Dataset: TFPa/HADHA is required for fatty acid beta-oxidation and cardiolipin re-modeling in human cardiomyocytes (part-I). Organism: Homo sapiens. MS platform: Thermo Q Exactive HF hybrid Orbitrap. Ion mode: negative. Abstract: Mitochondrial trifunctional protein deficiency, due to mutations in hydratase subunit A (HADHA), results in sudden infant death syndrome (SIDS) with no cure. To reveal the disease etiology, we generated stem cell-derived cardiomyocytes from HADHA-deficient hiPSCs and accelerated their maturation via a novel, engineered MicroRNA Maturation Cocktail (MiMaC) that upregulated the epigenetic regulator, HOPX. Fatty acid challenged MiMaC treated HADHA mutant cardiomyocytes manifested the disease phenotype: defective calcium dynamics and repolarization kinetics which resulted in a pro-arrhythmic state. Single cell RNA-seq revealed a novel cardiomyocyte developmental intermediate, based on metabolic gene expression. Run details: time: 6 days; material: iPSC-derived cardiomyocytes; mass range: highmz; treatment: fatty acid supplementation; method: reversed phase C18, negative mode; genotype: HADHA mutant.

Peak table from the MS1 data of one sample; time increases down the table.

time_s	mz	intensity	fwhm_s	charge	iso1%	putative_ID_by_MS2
295	1610.1368	5.2e5	3	1	95
296	1574.1374	3.9e6	3	1	94
296	1560.1217	1.3e6	3	1	97
296	1596.1176	4.4e5	6	1	96
296	1656.1407	1.3e5	3	1	107
296	1908.8892	1.6e5	2	2	217
297	1546.1059	3.4e6	2	1	92
297	1496.0698	1.0e6	2	1	88
297	1313.7945	2.7e5	4	1	73
297	1568.0870	2.5e5	3	1	90
297	1507.0947	1.2e6	3	1	92
297	1253.7728	5.4e5	4	1	73
298	1489.0481	4.2e5	3	1	90
298	1528.0581	3.9e5	3	1	90
299	1500.0750	1.6e7	2	1	87
299	1539.0842	3.2e6	2	1	93
299	1533.1113	1.2e6	3	1	94
299	1578.0937	9.7e5	4	1	93
299	1600.1574	6.4e5	2	1	92
299	1586.1383	2.6e5	2	1	95
299	1424.0225	1.5e5	3	1	95
300	1572.1203	1.8e6	4	1	97
300	1626.1680	7.2e5	3	1	95
300	1515.0639	6.6e5	2	1	88
300	1612.1532	3.2e5	3	1	91
300	1526.0923	2.8e5	3	1	97
301	1548.1013	1.9e6	3	1	96
301	1258.0303	2.2e5	2	1	85
302	1530.0548	1.6e6	3	1	97
302	1554.0745	1.2e6	4	1	96
302	1523.0886	5.7e5	6	-	-
302	1279.8266	3.0e5	4	1	78
302	1576.0458	2.0e5	3	1	108
302	1552.0294	1.8e5	2	1	100
303	1522.0857	6.4e5	6	-	-
303	1512.0435	4.3e5	2	1	99
303	1557.0797	4.1e5	3	1	44
303	1480.0403	3.6e5	2	1	89
303	1581.1156	2.3e5	10	1	62
303	1504.0671	2.2e5	3	1	96
303	1536.0580	1.7e5	3	1	97
303	1604.1096	1.5e5	12	1	92
305	1594.1288	2.7e5	4	1	104
305	1600.1540	2.7e5	4	1	79
305	1498.0859	2.4e5	4	1	89
305	1576.1288	2.1e5	3	1	56
305	1586.1404	1.5e5	3	1	85
305	1583.1395	1.3e5	10	-	-
305	1608.1593	4.6e5	3	1	96
305	1590.1552	1.4e5	3	1	85
305	1612.1562	3.4e5	3	1	90
306	1524.1013	1.1e6	3	1	96
306	1556.1069	6.7e5	4	1	90
306	1626.1696	6.6e5	3	1	102
306	1506.0904	4.0e5	3	1	95
306	1538.0798	1.7e5	6	-	-
306	1623.1549	1.4e5	7	-	-
307	1482.0551	2.8e5	2	1	92
307	1634.1759	2.6e5	4	1	98
307	1514.0588	2.2e5	3	1	113
307	1564.1085	1.5e5	3	1	90
307	1620.1469	1.4e5	4	1	94
307	1606.1318	1.3e5	6	1	88
309	1582.1355	1.9e5	9	-	-
310	1598.1387	2.7e5	7	1	90
310	1652.1907	1.3e5	3	1	104
311	1610.1745	1.8e5	3	1	88
311	1636.1837	1.6e5	6	1	92
312	1490.0981	1.2e6	2	1	96
312	1488.0420	3.0e5	2	1	94
312	1513.0666	3.8e5	3	1	84
312	1464.0735	3.6e5	1	1	96
312	1639.1111	1.4e5	2	1	106
313	1468.0133	6.7e5	2	1	91
313	1512.0636	4.1e5	3	-	-
313	1464.0430	3.3e5	2	1	98
313	1468.1147	1.5e5	3	1	104
313	1496.0520	1.4e5	4	1	92
313	1446.0336	1.4e7	3	1	89
313	1516.1105	7.3e5	3	1	91
313	1369.0524	1.4e5	4	1	92
314	1262.8182	1.8e6	4	1	42
314	1519.1368	1.5e5	4	-	-
314	1453.1118	3.7e6	3	1	90
315	1261.8150	2.5e6	4	-	-
315	1456.1216	6.3e5	3	1	23
315	1494.0234	1.7e5	3	1	105
315	1536.1220	1.4e5	5	1	44
315	1472.0488	1.2e7	2	1	93
315	1235.7994	1.0e6	4	1	72
315	1506.0886	6.9e5	3	1	93
315	1482.1390	5.4e5	2	1	33
315	1520.2190	3.9e5	3	1	124
315	1542.1259	2.9e5	3	1	105
315	1490.0603	2.5e5	3	1	101
315	1564.0899	2.4e5	6	-	-
315	1506.1936	1.5e5	3	1	76
316	1565.0950	2.3e5	6	1	54
317	1479.1274	3.5e6	3	1	94
317	1532.1048	1.9e6	3	1	101
317	1590.1093	8.9e5	3	1	95
317	1558.1195	6.3e5	3	1	108
317	1571.1750	2.6e5	3	1	93
317	1538.0776	2.3e5	4	1	95
317	1624.1508	1.7e5	2	1	107
317	1395.0651	1.4e5	4	1	100
317	1498.0642	1.3e7	3	1	97
317	1516.0737	5.6e5	3	1	89
317	1526.0856	2.9e5	1	-	-
317	1520.0413	2.7e5	3	1	93
317	1493.1164	1.4e5	3	1	44
318	1524.0786	8.8e5	3	1	100
318	1523.1802	2.3e5	3	1	87
318	1457.0789	1.7e5	5	-	-
318	1563.1411	1.4e5	3	-	-
318	1348.0768	2.6e5	3	1	84
319	1482.0908	4.6e6	3	1	94
319	1574.1347	3.8e5	3	1	102
320	1526.1407	2.4e6	3	1	92
320	1512.1218	9.3e5	3	1	86
320	1456.0747	1.7e5	5	-	-
320	1508.1059	8.3e5	4	-	-
320	1432.0755	3.6e5	2	1	89
320	1602.1666	3.5e5	3	1	103
321	1538.1384	7.3e5	2	1	93
321	1552.1536	1.9e6	2	1	95
321	1458.0900	3.1e5	4	1	92
322	1600.1493	1.6e5	4	1	97
323	1660.1721	2.3e5	5	1	95
323	1578.1680	2.1e7	3	1	96
323	1564.1534	3.0e6	4	1	96
323	1510.1136	5.6e5	8	-	-
323	1486.1128	2.4e5	3	1	35
323	1939.4375	1.3e5	4	2	122
324	1550.1166	3.0e5	4	1	78
325	1500.1011	4.7e5	3	1	97
325	1509.1087	7.6e5	5	-	-
325	1496.1065	1.4e5	3	1	96
326	1628.1830	1.0e6	3	1	97
327	1614.1684	2.6e5	3	1	102
327	1604.1839	2.3e6	3	1	100
327	1590.1690	7.1e5	3	1	98
327	1526.1161	5.9e5	4	1	93
328	1286.0404	1.5e6	2	1	83
328	1274.0405	3.9e5	2	1	94
328	1516.0733	1.4e5	3	1	92
328	1678.1996	1.3e5	2	1	102
328	1312.0555	1.3e5	4	1	79
328	1654.1998	9.8e5	3	1	107
328	1534.1200	4.6e5	4	1	97
328	1330.0659	4.1e5	3	1	86
328	1576.1334	2.8e5	3	1	87
328	1228.0200	1.9e5	3	1	90
328	1304.0510	2.4e6	3	1	89
328	1630.1989	2.3e6	4	1	98
328	1640.1852	3.4e5	3	1	97
329	1552.1315	1.2e6	4	1	102
329	1616.1842	9.2e5	4	1	98
329	1262.0404	8.7e5	3	1	83
330	1254.0356	1.6e6	2	1	83
330	1511.1240	3.9e5	4	1	56
330	1602.1618	1.6e5	7	1	96
331	1502.1169	1.7e6	4	1	92
331	1476.1017	6.2e5	3	1	86
331	1442.0593	2.1e5	3	1	98
331	1584.1189	1.6e5	9	-	-
332	1434.0549	7.4e5	2	1	86	C78H151N2O16P2-
332	1444.1280	2.4e5	2	1	94
332	1585.1235	1.5e5	8	-	-
332	1522.1210	1.5e5	3	1	102
332	1454.0560	1.4e5	2	1	93
332	1468.0737	1.8e5	6	-	-
332	1537.1403	1.8e5	2	-	-
333	1484.0696	1.5e6	3	1	96
333	1494.1312	2.2e5	2	1	109
333	1506.0631	1.7e5	3	1	95
334	1552.1315	2.4e6	3	1	96
334	1505.0735	2.1e5	2	-	-
334	1461.0750	1.7e5	4	1	51
335	1534.0851	6.3e6	3	1	98
335	1528.1294	6.5e5	5	1	81
335	1330.0662	4.4e5	3	1	95
335	1578.1474	4.4e5	5	1	97
335	1519.0931	4.0e5	10	-	-
335	1492.0745	3.9e5	4	1	97
335	1281.7996	2.0e5	5	1	77
335	1460.0713	1.8e5	4	-	-
335	1556.0601	3.9e5	4	1	108
335	1307.8194	1.3e5	4	1	64
335	1512.0911	1.7e6	3	1	35
335	1306.0654	1.6e5	3	1	70
336	1561.1032	8.0e5	3	-	-
336	1510.0858	3.7e6	3	1	94
336	1485.1075	4.0e5	2	-	-
336	1560.0997	8.4e5	3	-	-
336	1562.1037	4.2e5	3	1	38
336	1514.0996	1.7e5	3	1	29
336	1586.1272	1.3e5	8	1	78
337	1486.0838	1.2e6	6	1	86
337	1532.0660	3.9e5	4	1	91
337	1460.1063	3.0e5	3	1	96
338	1508.0657	1.6e5	3	1	98
338	1544.1051	1.5e5	4	1	83
339	1518.0885	4.4e5	10	-	-
339	1512.1274	2.0e5	4	-	-
339	1516.0660	1.9e5	4	1	93
339	1333.8356	1.4e5	4	1	81
340	1510.1170	2.1e5	3	-	-
340	1497.1068	1.9e5	3	-	-
340	1524.0728	1.7e5	8	1	99
341	1502.0953	1.5e6	6	1	92
341	1494.0949	1.2e6	4	1	92
341	1468.0791	5.9e5	4	1	92
341	1526.0891	3.6e5	4	1	84
341	1499.0541	1.5e5	4	1	141
341	1498.0638	1.4e5	4	-	-
341	1463.1258	1.4e5	3	1	51
342	1476.0805	1.4e6	4	1	96
342	1279.0670	3.8e5	3	1	84
342	1287.0722	1.9e6	4	1	86
342	1261.0568	1.2e6	3	1	84
342	1470.1299	6.2e5	4	1	89
342	1450.0647	4.2e5	3	1	91
342	1520.1163	3.1e5	8	-	-
342	1444.1126	2.7e5	3	1	100
342	1555.1488	1.9e5	4	-	-
342	1462.1231	1.6e5	3	-	-
342	1536.1357	4.4e5	6	-	-
342	1538.1446	2.4e5	6	1	43
342	1544.1400	2.0e5	4	1	101
343	1537.1402	4.4e5	5	-	-
343	1521.1323	2.6e5	7	-	-
343	1472.1356	2.6e5	4	1	32
343	1313.0863	2.2e5	4	1	94
343	1591.2062	1.3e5	3	1	52
344	1562.1530	8.9e5	5	1	100
344	1529.1134	4.3e5	5	1	55
344	1682.2335	1.4e5	3	1	98
344	1588.1702	2.6e5	5	1	101
346	1496.1440	1.0e6	4	1	95
346	1522.1579	2.9e5	4	1	88
346	1616.2208	2.4e5	4	1	101
346	1550.2078	2.0e5	3	1	102
346	1487.1265	1.5e5	3	-	-
346	1602.2114	1.5e5	4	1	91
346	1579.1422	1.4e5	4	1	80
346	1426.0617	3.9e5	6	1	89
346	1420.1128	2.8e5	3	1	89
346	1499.1553	1.9e5	4	1	38
347	1289.8466	1.7e5	4	1	80
348	1226.0411	2.8e5	2	1	86
348	1512.1388	2.4e5	3	1	99
348	1263.8309	1.9e6	4	1	74
348	1446.1290	6.1e5	2	1	95
348	1376.0481	3.2e5	2	1	82
348	1538.1516	3.1e5	3	1	94
349	1424.0463	4.9e5	3	1	88
349	1494.0871	2.3e5	3	1	84
349	1492.0755	1.5e5	3	1	91
350	1252.0566	3.4e6	3	1	84
350	1402.0640	3.2e6	3	1	84	C78H151N2O14P2-
350	1470.0897	1.1e6	3	1	88
350	1474.0599	6.0e5	3	1	95
350	1320.0819	3.8e5	3	1	91
350	1544.1025	2.1e5	3	1	80
350	1542.0849	1.5e5	5	1	82
350	1302.0717	3.4e6	3	1	88
350	1290.0715	1.3e5	3	1	83
352	1452.0807	6.4e6	3	1	92
352	1520.1046	1.6e6	4	1	98
352	1428.0800	8.5e5	3	-	-
352	1278.0711	3.0e5	3	1	83
352	1328.0874	2.0e5	2	1	94
352	1491.0982	1.5e5	4	-	-
352	1502.0954	1.1e7	3	1	95
352	1429.0839	8.4e5	3	1	46
352	1524.0732	5.9e5	4	1	93
352	1482.1060	2.6e5	3	-	-
352	1397.0823	1.9e5	3	1	99
352	1490.0950	1.6e5	4	-	-
353	1528.1094	2.8e6	3	1	96
353	1478.0960	4.3e6	3	1	96
353	1506.1116	7.4e5	3	1	26
353	1546.1197	4.7e5	4	-	-
353	1456.0990	3.7e5	6	1	34
353	1526.0838	3.2e5	4	1	42
353	1496.1057	3.2e5	4	1	89
353	1500.0763	3.1e5	4	1	83
353	1554.1206	2.3e5	3	1	115
353	1550.0899	1.6e5	3	1	93
354	1509.1753	8.8e5	3	1	87
354	1562.1504	7.6e5	3	1	98
354	1547.1226	4.5e5	4	1	50
354	1536.1942	3.8e5	3	1	53
354	1588.1680	3.3e5	3	1	107
354	1535.1909	4.2e5	3	-	-
354	1591.1710	1.4e5	4	1	58
355	1485.1752	5.3e5	3	1	96
355	1538.1509	4.6e5	4	1	98
355	1353.8621	2.1e5	4	1	67
355	1572.1352	1.3e5	4	1	90
356	1606.1725	1.3e5	3	1	103
356	1512.1346	2.3e5	4	1	92
356	1579.2376	2.0e5	2	1	81
356	1553.2022	1.9e5	3	1	95
356	1632.2135	1.6e5	2	1	108
357	1568.1884	1.9e5	3	-	-
358	1488.1368	4.7e5	4	1	92
358	1569.1921	1.8e5	3	-	-
358	1514.1519	4.7e5	4	-	-
358	1595.2076	2.3e5	3	-	-
358	1585.1886	1.3e5	9	1	54
359	1608.2174	4.2e5	3	1	93
359	1594.2040	2.4e5	3	-	-
359	1515.1566	4.1e5	4	1	53
359	1540.1642	2.2e5	7	1	78
360	1530.1488	2.5e5	2	1	89
360	1657.2858	1.6e5	3	1	106
361	1496.1071	2.3e5	2	1	96
361	1579.2167	2.3e5	3	1	93
361	1638.1718	2.1e5	1	-	-
362	1556.1637	4.3e6	4	1	96
362	1538.1172	2.2e6	4	1	96
362	1634.2308	1.5e6	4	1	102
362	1620.2159	7.1e5	5	1	97
362	1583.1816	6.7e5	5	-	-
362	1319.0981	5.6e5	2	1	85
362	1564.1307	4.5e5	4	1	99
362	1638.1538	2.5e5	4	1	111
363	1582.1776	6.6e5	5	-	-
363	1584.1852	3.5e5	6	-	-
363	1660.2464	2.2e5	4	1	114
363	1640.1692	1.7e5	5	1	43
363	1560.0954	1.6e5	5	1	112
365	1506.1483	9.3e5	3	1	93
365	1488.1010	7.8e5	2	1	94
365	1510.0781	2.0e5	3	1	88
366	1534.1730	1.4e5	5	-	-
366	1438.0862	4.9e5	3	1	85
366	1460.0676	2.2e5	2	1	84
367	1494.0872	2.3e5	2	1	89
368	1472.1067	5.9e5	3	1	92
368	1284.0824	1.8e5	3	1	90
368	1486.0825	1.7e5	2	1	100
368	1464.1016	5.1e5	3	1	92
368	1566.1836	2.0e5	6	1	103
368	1542.1834	1.9e5	4	1	58
368	1540.1673	1.8e5	6	-	-
369	1522.1115	5.4e5	5	1	49
369	1528.1096	3.3e5	5	1	97
369	1509.1315	2.4e5	4	-	-
370	1498.1221	5.6e6	4	1	97
370	1490.1173	4.2e6	4	1	92
370	1310.0979	2.5e6	3	1	86
370	1318.1026	2.2e6	3	1	90
370	1506.1258	1.9e6	4	1	98
370	1520.1017	8.9e5	5	1	92
370	1512.0975	6.7e5	5	1	93
370	1541.1724	1.9e5	7	-	-
371	1516.1300	7.0e5	4	1	90
371	1344.1181	1.7e5	3	1	93
371	1336.1055	1.3e5	3	1	84
372	1335.8514	2.6e6	4	1	77
372	1395.8726	1.4e6	4	1	80
372	1524.1363	1.3e6	3	1	94
372	1532.1444	5.7e5	4	1	92
372	1381.8566	4.5e5	5	1	79
372	1399.8494	1.7e5	4	1	44
372	1538.1134	1.4e5	4	1	88
373	1309.8365	1.2e6	4	1	71
373	1371.8263	6.7e5	4	1	101
373	1369.8573	6.0e5	4	1	78
373	1546.1184	3.3e5	4	1	93
373	1398.8548	2.4e5	5	-	-
373	1355.8414	2.2e5	4	1	84
373	1550.1496	2.0e5	4	1	81
373	1348.8154	1.7e5	3	-	-
373	1554.1244	1.4e5	4	1	98
373	1346.8161	3.4e5	4	-	-
374	1345.8128	4.6e5	4	-	-
374	1347.8144	2.9e5	3	-	-
374	1559.1730	2.2e5	8	-	-
379	1558.1563	4.7e5	4	-	-
379	1560.1641	2.5e5	4	-	-
379	1550.1574	2.1e5	5	1	88
379	1580.1391	1.9e5	4	1	102
379	1532.1432	1.3e6	4	1	95
379	1555.1267	5.3e5	4	1	60
379	1559.1608	4.5e5	4	-	-
379	1524.1426	2.4e5	4	1	100
380	1554.1232	5.2e5	4	-	-
380	1506.1285	1.1e6	3	1	97
380	1528.1066	4.8e5	4	1	97
381	1526.1796	2.0e5	5	-	-
381	1500.1767	3.0e5	3	1	93
381	1592.2034	1.6e5	3	1	104
381	1527.1960	1.6e5	3	1	35
381	1343.1352	1.5e5	2	1	90
381	1886.3385	1.4e5	2	1	104
381	1317.1199	4.3e5	2	1	94
